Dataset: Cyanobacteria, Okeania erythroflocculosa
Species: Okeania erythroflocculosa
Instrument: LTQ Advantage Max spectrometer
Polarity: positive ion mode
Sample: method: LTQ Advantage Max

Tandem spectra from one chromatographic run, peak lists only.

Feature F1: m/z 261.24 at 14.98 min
- intense [above 20% of base peak]: 243.177; 225.227; 219.054; 187.142; 147.043; 112.962; 84.960
- moderate [5-20%]: 232.983; 229.283; 217.197; 214.973; 203.221; 201.148; 191.060; 185.079; 161.142; 159.131; 149.115; 119.068; 115.073
- faint [below 5%]: 183.990; 169.127; 121.116

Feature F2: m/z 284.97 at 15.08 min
- intense [above 20% of base peak]: 270.881; 270.095; 267.171; 177.042
- moderate [5-20%]: 252.913; 235.178; 222.966; 101.997; 87.987
- faint [below 5%]: 268.989; 258.311; 249.139; 229.290; 227.290; 217.162; 205.183; 186.916; 127.134; 121.090

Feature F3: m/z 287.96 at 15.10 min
- intense [above 20% of base peak]: 269.774; 242.228; 231.109; 227.128; 217.265; 204.207; 203.158; 200.117; 190.045; 189.203; 178.144; 177.017; 175.215; 120.908
- moderate [5-20%]: 264.896; 259.940; 256.001; 254.107; 251.116; 243.976; 241.165; 226.276; 219.084; 210.879; 209.038; 208.226; 199.110; 197.155; 188.018; 176.068; 159.100; 146.922; 146.191; 87.962
- faint [below 5%]: 143.069; 129.953

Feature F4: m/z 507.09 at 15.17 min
- intense [above 20% of base peak]: 489.247; 471.465; 345.177; 335.234; 194.904
- moderate [5-20%]: 488.146; 479.837; 477.149; 474.497; 460.938; 451.532; 447.280; 443.157; 430.823; 369.356; 364.399; 322.018; 320.758; 301.950; 239.147; 230.867; 201.189; 199.948; 195.889; 185.070; 157.035
- faint [below 5%]: 459.241; 456.281; 452.179; 449.422; 403.885; 401.897; 362.210; 342.342; 202.888; 176.897

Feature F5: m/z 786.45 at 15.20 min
- intense [above 20% of base peak]: 726.504; 690.435; 689.460
- moderate [5-20%]: 727.617; 629.557

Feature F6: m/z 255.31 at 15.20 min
- intense [above 20% of base peak]: 237.163; 227.225; 211.195; 101.923; 88.005
- moderate [5-20%]: 246.128; 219.257; 214.045; 213.185; 209.226; 201.250; 199.121; 198.090; 191.157; 181.212; 163.165; 150.971; 135.151; 130.060; 95.051
- faint [below 5%]: 240.293; 217.212; 194.794; 192.882; 159.034; 157.046; 144.976; 133.071; 119.126

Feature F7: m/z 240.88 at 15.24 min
- intense [above 20% of base peak]: 223.241; 205.198; 191.001
- moderate [5-20%]: 228.803; 197.931; 197.072; 180.986; 167.083; 149.009; 146.887; 135.145; 133.002; 111.041; 97.116
- faint [below 5%]: 226.026; 185.237; 134.055; 126.944; 123.142; 106.945; 85.050

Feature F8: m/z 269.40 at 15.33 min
- intense [above 20% of base peak]: 237.272; 235.096
- moderate [5-20%]: 261.205; 254.215; 251.061; 233.160; 215.167; 211.106; 199.130; 177.189; 174.985; 173.139; 136.968; 117.135
- faint [below 5%]: 210.181; 158.974; 145.028

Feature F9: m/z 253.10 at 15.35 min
- intense [above 20% of base peak]: 235.119; 225.224; 217.274; 195.163
- moderate [5-20%]: 207.259; 178.889; 168.953; 165.132; 155.034; 147.094; 137.084; 123.024
- faint [below 5%]: 161.156; 157.916; 135.156; 125.134; 111.086; 95.119

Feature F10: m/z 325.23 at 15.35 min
- intense [above 20% of base peak]: 307.289; 292.977; 266.256; 233.168; 215.142; 134.991
- moderate [5-20%]: 315.924; 289.251; 260.953; 252.313; 209.091; 198.907; 189.232; 173.066; 147.007
- faint [below 5%]: 311.354; 275.308; 257.282; 237.236; 213.162; 207.238; 204.891; 165.044; 127.056

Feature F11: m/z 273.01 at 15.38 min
- intense [above 20% of base peak]: 255.206; 203.192; 199.082; 191.208
- moderate [5-20%]: 253.267; 244.918; 241.040; 237.159; 215.218; 213.110; 199.823; 196.992; 186.897; 180.922; 177.071; 163.180; 161.204; 159.129; 157.125; 144.986; 141.029; 133.063
- faint [below 5%]: 264.306; 189.216; 95.115

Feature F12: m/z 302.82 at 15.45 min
- intense [above 20% of base peak]: 285.014; 256.281; 227.282; 215.252; 208.914
- moderate [5-20%]: 293.827; 275.330; 267.164; 264.090; 261.123; 257.019; 252.228; 228.954; 226.095; 217.157; 214.102; 211.176; 203.110; 200.953; 193.175; 183.085; 177.075; 175.101; 165.171; 160.797; 158.924; 151.067; 149.170; 147.088; 134.904; 133.060; 131.080; 126.987; 120.918; 109.106; 107.103
